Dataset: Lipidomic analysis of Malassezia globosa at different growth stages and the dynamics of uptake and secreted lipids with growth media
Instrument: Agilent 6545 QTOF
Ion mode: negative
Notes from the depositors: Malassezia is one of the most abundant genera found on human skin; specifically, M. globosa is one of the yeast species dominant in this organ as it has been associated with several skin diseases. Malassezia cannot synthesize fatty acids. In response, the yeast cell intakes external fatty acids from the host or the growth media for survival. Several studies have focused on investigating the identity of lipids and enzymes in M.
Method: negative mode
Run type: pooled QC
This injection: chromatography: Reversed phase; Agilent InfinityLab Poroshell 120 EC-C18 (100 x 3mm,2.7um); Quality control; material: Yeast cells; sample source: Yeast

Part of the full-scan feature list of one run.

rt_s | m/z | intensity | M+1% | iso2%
470 | 762.602 | 5.2e3 | 55 | 24
470 | 451.326 | 3.3e3 | 40 | -
470 | 498.312 | 1.6e4 | - | -
470 | 497.316 | 4.8e3 | - | -
471 | 515.319 | 3.4e3 | - | -
473 | 130.000 | 4.1e3 | - | -
475 | 205.014 | 5.7e3 | - | -
485 | 203.016 | 5.1e3 | - | -
488 | 709.152 | 3.6e3 | 57 | 46
491 | 1033.988 | 8.6e4 | - | -
495 | 130.996 | 6.2e3 | - | -
497 | 702.534 | 3.0e4 | 47 | 13
498 | 159.009 | 1.2e4 | - | -
498 | 204.018 | 5.4e3 | - | -
502 | 708.523 | 3.5e3 | 43 | 18
506 | 202.019 | 4.2e3 | - | -
507 | 728.549 | 2.2e4 | 47 | 14
515 | 165.041 | 4.2e3 | 17 | 15
520 | 165.041 | 6.1e3 | 17 | -
521 | 283.265 | 6.1e4 | 19 | 3
521 | 661.442 | 7.1e3 | 58 | 14
521 | 239.060 | 3.6e3 | - | -
522 | 443.282 | 3.5e3 | 37 | 27
532 | 479.358 | 1.1e4 | 30 | 6
532 | 309.281 | 3.6e3 | 30 | -
532 | 325.185 | 4.8e3 | 24 | -
532 | 311.170 | 4.4e3 | 22 | -
532 | 339.201 | 3.9e3 | 29 | -
534 | 165.041 | 3.5e3 | - | -
546 | 710.539 | 9.7e3 | 56 | 14
557 | 783.172 | 4.6e3 | 66 | 51
568 | 730.565 | 6.0e3 | 52 | -
575 | 686.539 | 1.5e4 | - | -
576 | 687.542 | 6.8e3 | 25 | -
579 | 202.019 | 5.5e3 | - | -
580 | 165.041 | 3.4e3 | - | -
580 | 239.060 | 5.3e3 | 24 | 10
581 | 871.188 | 4.2e3 | 69 | -
584 | 712.554 | 7.8e3 | 63 | 16
595 | 686.539 | 5.6e4 | 43 | 11
604 | 712.554 | 3.3e4 | 52 | 12
608 | 645.512 | 1.0e4 | 48 | 14
621 | 671.528 | 7.6e3 | 53 | 17
633 | 857.191 | 5.5e3 | 71 | 48
652 | 945.207 | 4.1e3 | 89 | 68
653 | 239.060 | 5.6e3 | - | -
656 | 1033.988 | 9.1e4 | 23 | -
680 | 714.570 | 6.9e3 | 46 | -
702 | 653.517 | 4.6e3 | 56 | -
711 | 729.618 | 7.9e3 | 62 | 20
714 | 931.209 | 6.4e3 | 86 | 57
717 | 670.544 | 4.9e3 | 47 | 15
727 | 1019.225 | 3.9e3 | 89 | -
728 | 313.080 | 4.6e3 | 30 | 18
728 | 239.060 | 3.5e3 | - | -
732 | 982.990 | 4.1e3 | - | -
740 | 157.015 | 4.0e3 | - | -
757 | 675.522 | 4.0e3 | 59 | -
765 | 629.517 | 3.6e4 | 45 | 12
775 | 655.533 | 2.7e4 | 47 | 13
783 | 1176.782 | 8.2e3 | - | -
784 | 1175.779 | 9.8e3 | - | -
784 | 1177.787 | 3.7e3 | 33 | -
795 | 1005.228 | 6.4e3 | 85 | 69
802 | 165.041 | 5.4e3 | - | -
802 | 313.079 | 3.7e3 | 26 | -
802 | 1093.245 | 4.6e3 | 91 | 87
833 | 1027.869 | 7.3e3 | 66 | 31
850 | 607.460 | 3.6e3 | - | -
862 | 657.549 | 4.6e3 | 53 | 24
867 | 581.529 | 6.5e3 | 42 | -
872 | 1079.248 | 6.2e3 | 101 | 84
873 | 239.060 | 6.8e3 | 27 | 15
874 | 165.041 | 5.6e3 | - | -
874 | 1167.263 | 5.0e3 | 108 | 95
905 | 131.014 | 8.6e3 | - | -
907 | 130.017 | 6.7e3 | - | -
907 | 205.014 | 6.5e3 | - | -
909 | 158.012 | 1.1e4 | - | -
909 | 175.003 | 4.5e3 | 18 | -
909 | 325.185 | 3.3e3 | - | -
910 | 1033.988 | 8.7e4 | - | -
913 | 174.007 | 3.4e3 | - | -
913 | 159.009 | 1.4e4 | - | -
921 | 203.016 | 5.0e3 | - | -
940 | 239.060 | 7.1e3 | - | -
940 | 223.029 | 3.7e3 | - | -
940 | 313.079 | 3.4e3 | 33 | -
940 | 1241.283 | 5.4e3 | 104 | 91
945 | 1153.266 | 6.6e3 | - | -
945 | 1155.265 | 5.5e3 | 67 | 34
946 | 1154.266 | 6.2e3 | - | -
966 | 609.560 | 7.6e3 | 48 | -
988 | 515.323 | 7.5e3 | - | -
990 | 529.465 | 6.1e3 | 39 | -
992 | 1217.136 | 3.3e3 | 111 | 108
999 | 727.502 | 6.0e3 | 42 | -
1000 | 657.514 | 4.4e3 | 47 | -
1000 | 1318.301 | 4.3e3 | 59 | 41
1001 | 239.060 | 8.7e3 | - | -
1001 | 313.080 | 7.0e3 | - | -
1001 | 1315.302 | 5.8e3 | 99 | 89
1001 | 223.029 | 5.4e3 | 23 | 19
1002 | 165.041 | 6.7e3 | - | -
1004 | 1033.988 | 9.6e4 | - | -
1004 | 531.318 | 3.7e3 | - | -
1012 | 1227.285 | 6.7e3 | 104 | 106
1022 | 130.000 | 5.4e3 | - | -
1031 | 489.315 | 4.4e3 | 27 | -
1036 | 130.996 | 1.1e4 | - | -
1040 | 143.901 | 3.2e3 | - | -
1042 | 968.005 | 3.5e3 | - | -
1046 | 514.326 | 5.4e3 | - | -
1056 | 223.029 | 4.4e3 | - | -
1057 | 1390.321 | 5.4e3 | 91 | 77
1057 | 239.060 | 7.1e3 | 21 | 16
1057 | 313.079 | 5.9e3 | 25 | 15
1058 | 165.041 | 8.0e3 | - | -
1058 | 1389.319 | 4.3e3 | - | -
1059 | 637.592 | 4.0e3 | 56 | 14
1073 | 1301.304 | 6.4e3 | 111 | -
1087 | 488.313 | 1.3e4 | - | -
1087 | 754.536 | 6.5e3 | - | -
1088 | 685.546 | 1.0e4 | 45 | 12
1088 | 755.533 | 1.4e4 | 50 | 16
1107 | 165.041 | 1.0e4 | - | -
1108 | 239.060 | 1.1e4 | 21 | 19
1108 | 223.029 | 5.5e3 | - | -
1108 | 1463.339 | 3.9e3 | 128 | -
1108 | 313.079 | 5.1e3 | - | -
1113 | 461.311 | 4.1e3 | - | -
1127 | 1375.322 | 8.3e3 | 115 | 110
1135 | 1011.874 | 3.6e3 | 92 | 31
1142 | 1217.136 | 3.7e3 | 117 | -
1153 | 313.079 | 5.9e3 | 25 | 20
1154 | 223.029 | 6.7e3 | 24 | 10
1154 | 239.060 | 1.2e4 | 20 | 13
1154 | 165.041 | 7.1e3 | - | -
1155 | 1539.358 | 3.7e3 | 99 | -
1164 | 1158.170 | 6.4e3 | 104 | 74
1164 | 1157.169 | 5.0e3 | - | -
1166 | 485.317 | 3.6e3 | - | -
1169 | 782.568 | 4.3e3 | - | -
1170 | 783.565 | 1.0e4 | - | -
1170 | 713.578 | 7.7e3 | - | -
1170 | 461.311 | 3.9e3 | - | -
1171 | 784.568 | 4.5e3 | 36 | -
1177 | 1449.342 | 5.2e3 | 122 | -
1189 | 339.201 | 3.6e3 | - | -
1195 | 313.079 | 6.7e3 | 28 | 19
1196 | 239.060 | 8.6e3 | - | -
1196 | 165.041 | 6.2e3 | - | -
1196 | 223.029 | 4.5e3 | - | -
1212 | 325.185 | 4.9e3 | - | -
1221 | 461.311 | 3.6e3 | - | -
1221 | 1523.361 | 4.6e3 | 144 | -
1234 | 473.313 | 3.6e3 | 35 | -
1234 | 223.029 | 4.4e3 | - | -
1234 | 946.696 | 3.4e3 | 74 | -
1235 | 239.060 | 8.7e3 | - | -
1235 | 165.041 | 8.0e3 | - | -
1235 | 313.079 | 5.7e3 | 35 | 22
1256 | 1033.988 | 9.0e4 | - | -
1261 | 1597.380 | 4.7e3 | 141 | -
1268 | 515.323 | 4.7e3 | - | -
1268 | 223.028 | 5.4e3 | - | -
1269 | 239.060 | 7.7e3 | - | -
1269 | 165.041 | 7.3e3 | 15 | -
1269 | 313.079 | 4.3e3 | 28 | -
1281 | 429.269 | 4.5e3 | 26 | -
1281 | 457.300 | 8.0e3 | 23 | -
1281 | 473.313 | 5.1e3 | 34 | -
1282 | 657.395 | 6.8e3 | 54 | 20
1282 | 239.060 | 3.6e3 | - | -
1282 | 219.049 | 3.5e3 | - | -
1282 | 204.997 | 5.3e3 | - | -
1282 | 459.315 | 4.3e3 | - | -
1297 | 1671.399 | 4.9e3 | 132 | -
1301 | 223.029 | 3.7e3 | 26 | 19
1301 | 239.060 | 7.1e3 | 27 | 14
1301 | 165.041 | 4.7e3 | - | -
1302 | 313.079 | 3.4e3 | - | -
1308 | 1529.356 | 3.4e3 | 85 | 57
1308 | 311.170 | 4.0e3 | - | -
1314 | 515.323 | 4.5e3 | 49 | -
1316 | 514.326 | 3.4e3 | - | -
1317 | 489.314 | 4.2e3 | - | -
1323 | 457.300 | 1.8e4 | 27 | -
1323 | 429.268 | 1.1e4 | - | -
1323 | 456.303 | 4.3e3 | - | -
1324 | 657.394 | 2.1e4 | 45 | 13
1324 | 761.600 | 6.3e3 | 66 | 33
1324 | 204.000 | 4.3e3 | - | -
1324 | 223.029 | 4.0e3 | 26 | 21
1324 | 204.997 | 6.2e3 | - | -
1325 | 417.323 | 5.4e3 | 28 | -
1325 | 565.380 | 5.1e3 | 42 | 20
1325 | 219.049 | 5.7e3 | - | -
1325 | 459.315 | 5.2e3 | - | -
1326 | 445.318 | 3.8e3 | - | -
1330 | 239.060 | 5.9e3 | 23 | -
1331 | 165.041 | 6.6e3 | - | -
1331 | 313.079 | 4.3e3 | 35 | -
1332 | 1745.418 | 4.4e3 | 130 | -
1351 | 485.317 | 3.8e3 | - | -
1353 | 515.323 | 4.2e3 | - | -
1354 | 489.314 | 4.0e3 | - | -
1356 | 487.311 | 4.5e4 | - | -
1356 | 486.313 | 2.1e4 | - | -
1360 | 239.060 | 8.6e3 | 22 | -
1360 | 223.029 | 6.2e3 | - | -
1361 | 313.079 | 5.9e3 | - | -
1361 | 165.041 | 7.9e3 | - | -
1361 | 291.052 | 4.7e3 | 12 | -
1361 | 456.303 | 4.2e3 | - | -
1362 | 112.986 | 5.3e3 | - | -
1362 | 1819.438 | 6.7e3 | 151 | -
1362 | 761.600 | 7.9e3 | 58 | 35
1362 | 565.380 | 5.8e3 | - | -
1362 | 204.000 | 4.2e3 | - | -
1363 | 429.269 | 9.2e3 | 29 | -
1363 | 658.398 | 8.9e3 | - | -
1363 | 290.055 | 3.7e3 | - | -
1363 | 218.053 | 3.7e3 | - | -
1363 | 219.049 | 6.2e3 | 14 | -
1363 | 417.323 | 5.0e3 | 33 | -
1363 | 457.300 | 1.5e4 | 28 | -
1363 | 204.997 | 6.0e3 | - | -
1364 | 445.318 | 3.8e3 | - | -
1364 | 657.395 | 1.9e4 | - | -
1365 | 459.315 | 5.9e3 | 48 | -
1377 | 1676.393 | 3.8e3 | 91 | 81
1383 | 165.041 | 4.1e3 | - | -
1384 | 239.060 | 4.3e3 | 25 | -
1390 | 515.323 | 4.0e3 | - | -
1391 | 488.313 | 1.4e4 | - | -
1395 | 658.398 | 8.3e3 | - | -
1395 | 417.323 | 5.7e3 | - | -
1395 | 501.363 | 3.9e3 | - | -
1396 | 459.315 | 6.5e3 | - | -
1396 | 456.303 | 4.8e3 | - | -
1396 | 761.600 | 9.3e3 | 68 | -
1396 | 218.053 | 4.9e3 | - | -
1397 | 457.300 | 1.7e4 | 25 | -
1397 | 290.055 | 5.0e3 | - | -
1397 | 219.049 | 7.9e3 | - | -
1397 | 204.000 | 4.8e3 | - | -
1397 | 429.268 | 1.1e4 | 22 | 5
1397 | 204.997 | 7.5e3 | - | -
1397 | 291.052 | 6.5e3 | 14 | -
1397 | 565.380 | 6.0e3 | - | -
1397 | 239.060 | 4.9e3 | - | -
1397 | 105.017 | 3.3e3 | - | -
1398 | 445.318 | 4.7e3 | - | -
1398 | 657.395 | 1.9e4 | - | -
1398 | 223.029 | 4.9e3 | - | -
1402 | 458.317 | 3.4e3 | - | -
1406 | 239.060 | 4.9e3 | 19 | 14
1407 | 165.041 | 3.9e3 | - | -
1408 | 313.080 | 3.4e3 | 34 | -
1426 | 458.315 | 3.7e3 | - | -
1427 | 565.380 | 5.1e3 | - | -
1428 | 429.268 | 8.1e3 | - | -
1428 | 218.053 | 5.4e3 | - | -
1428 | 145.048 | 4.9e3 | - | -
1428 | 458.306 | 3.8e3 | - | -
1428 | 239.060 | 1.3e4 | 23 | -
1428 | 761.600 | 1.3e4 | - | -
1428 | 219.049 | 1.1e4 | 10 | -
1428 | 165.041 | 9.1e3 | 19 | -
1428 | 291.051 | 7.9e3 | 10 | -
1428 | 290.055 | 5.8e3 | - | -
1428 | 313.079 | 1.0e4 | 28 | 16
1428 | 191.001 | 4.5e3 | - | -
1428 | 204.000 | 4.1e3 | - | -
1429 | 223.029 | 9.0e3 | - | -
1429 | 204.997 | 7.5e3 | - | -
1429 | 456.303 | 3.8e3 | - | -
1429 | 457.300 | 1.3e4 | - | -
1430 | 762.602 | 7.3e3 | 48 | -
1431 | 658.398 | 7.9e3 | - | -
1431 | 297.048 | 4.9e3 | 34 | 23
1432 | 657.395 | 1.6e4 | - | -
1432 | 371.067 | 3.4e3 | - | -
1432 | 1823.431 | 8.3e3 | 158 | -
1433 | 461.312 | 4.4e3 | - | -
1450 | 158.012 | 4.7e3 | - | -
1450 | 297.048 | 8.7e3 | - | -
1450 | 1897.450 | 1.5e4 | 174 | -
1450 | 105.017 | 3.9e3 | - | -
1450 | 566.382 | 3.4e3 | 49 | 18
1451 | 290.055 | 8.0e3 | - | -
1451 | 145.049 | 5.0e3 | - | -
1451 | 191.000 | 4.3e3 | - | -
1451 | 291.051 | 1.0e4 | 12 | -
1452 | 218.053 | 7.0e3 | - | -
1452 | 304.051 | 3.9e3 | - | -
1452 | 305.048 | 3.8e3 | - | -
1452 | 429.268 | 7.0e3 | - | -
1452 | 763.602 | 3.7e3 | 42 | -
1454 | 457.300 | 1.1e4 | - | -
1455 | 313.079 | 7.4e3 | 29 | 20
1455 | 165.041 | 1.2e4 | 14 | 9
1456 | 445.318 | 4.2e3 | - | -
1456 | 417.323 | 5.9e3 | - | -
1457 | 657.395 | 1.7e4 | - | -
1457 | 459.315 | 8.0e3 | - | -
1459 | 458.315 | 4.2e3 | - | -
1459 | 658.398 | 8.7e3 | - | -
1459 | 460.317 | 3.8e3 | - | -
1460 | 115.921 | 4.3e3 | - | -
1460 | 488.313 | 9.7e3 | - | -
1460 | 501.363 | 3.6e3 | - | -
1460 | 473.313 | 7.1e3 | - | -
1462 | 1971.469 | 8.8e3 | 185 | -
1462 | 415.311 | 3.4e3 | - | -
1463 | 293.178 | 4.5e3 | - | -
1465 | 191.001 | 5.5e3 | - | -
1465 | 318.104 | 3.9e3 | - | -
1465 | 115.002 | 3.4e3 | - | -
1465 | 219.049 | 1.6e4 | - | -
1465 | 218.053 | 8.8e3 | - | -
1465 | 304.051 | 4.3e3 | - | -
1465 | 565.380 | 6.8e3 | - | -
1465 | 217.052 | 3.3e3 | - | -
1466 | 452.296 | 4.1e3 | - | -
1467 | 761.600 | 1.0e4 | 65 | -
1468 | 239.060 | 1.4e4 | - | -
1468 | 313.079 | 8.9e3 | - | -
1470 | 461.312 | 3.7e3 | - | -
1471 | 487.311 | 2.5e4 | 28 | -
1471 | 458.316 | 3.5e3 | - | -
1473 | 240.061 | 3.4e3 | - | -
1473 | 165.041 | 1.2e4 | 14 | -
1473 | 204.997 | 9.2e3 | - | -
1474 | 204.000 | 5.1e3 | - | -
1474 | 145.049 | 6.1e3 | - | -
1474 | 191.000 | 5.4e3 | - | -
1474 | 305.048 | 4.9e3 | - | -
1474 | 304.052 | 3.8e3 | - | -
1475 | 319.100 | 3.4e3 | - | -
1476 | 297.048 | 8.8e3 | 31 | -
1476 | 371.067 | 5.1e3 | - | -
1476 | 149.009 | 3.5e3 | - | -
1477 | 223.029 | 1.4e4 | - | -
1478 | 487.311 | 1.5e4 | - | -
1478 | 486.313 | 7.6e3 | - | -
1481 | 103.002 | 3.5e3 | - | -
1481 | 289.058 | 3.2e3 | - | -
1481 | 291.052 | 1.6e4 | - | -
1481 | 290.055 | 1.0e4 | - | -
1481 | 144.052 | 4.2e3 | - | -
1482 | 451.294 | 1.0e4 | - | -
1482 | 746.615 | 3.9e3 | - | -
1484 | 487.310 | 9.4e3 | 39 | 14
1485 | 486.313 | 5.1e3 | - | -
1485 | 729.618 | 4.2e3 | - | -
1485 | 459.315 | 3.8e3 | - | -
1485 | 453.290 | 5.1e3 | - | -
1485 | 745.612 | 6.4e3 | - | -
1488 | 104.997 | 3.6e3 | - | -
1492 | 130.996 | 1.4e4 | 4 | -
1492 | 130.017 | 4.0e3 | - | -
1492 | 131.014 | 5.1e3 | - | -
1496 | 105.017 | 4.3e3 | - | -
1502 | 277.055 | 4.4e3 | 18 | -
1505 | 130.000 | 7.4e3 | - | -
1515 | 204.056 | 3.8e3 | - | -
1523 | 205.053 | 1.3e4 | - | -
1526 | 1035.992 | 5.4e3 | - | -
1540 | 1033.988 | 1.4e5 | - | -
1543 | 112.986 | 1.3e4 | - | -
1544 | 1034.990 | 2.8e4 | - | -
1584 | 1033.988 | 1.3e5 | 22 | -
1608 | 445.318 | 3.3e3 | 46 | -
1609 | 459.315 | 5.2e3 | - | -
1614 | 115.921 | 6.4e3 | - | -
1614 | 325.185 | 3.3e3 | 29 | -
1617 | 417.323 | 3.7e3 | - | -
1617 | 132.923 | 5.6e3 | - | -
1618 | 486.313 | 3.5e4 | - | -
1618 | 488.313 | 2.3e4 | - | -
1618 | 485.317 | 4.5e3 | - | -
1619 | 487.311 | 7.4e4 | - | -
1620 | 489.315 | 6.5e3 | 30 | -
1624 | 531.318 | 3.5e3 | - | -
1626 | 515.323 | 8.1e3 | - | -
1627 | 460.314 | 7.1e3 | - | -
1627 | 461.311 | 1.3e4 | 28 | -
1628 | 514.326 | 4.8e3 | - | -
1630 | 104.997 | 6.3e3 | - | -
1638 | 131.014 | 6.0e3 | - | -
1638 | 203.017 | 3.5e3 | - | -
1639 | 130.017 | 4.2e3 | - | -
1640 | 159.008 | 9.5e3 | - | -
1640 | 158.012 | 6.7e3 | - | -
1641 | 133.009 | 6.2e3 | - | -
1642 | 149.004 | 3.4e3 | - | -
1642 | 204.017 | 3.6e3 | - | -
1643 | 205.014 | 4.6e3 | - | -
1652 | 132.013 | 4.6e3 | - | -
1670 | 125.900 | 4.5e3 | - | -
1703 | 135.005 | 4.0e3 | - | -
1706 | 968.005 | 4.5e3 | - | -
1712 | 134.009 | 3.5e3 | - | -
1723 | 967.004 | 2.1e4 | - | -
1724 | 170.833 | 3.4e3 | - | -
1725 | 966.001 | 1.2e5 | - | -
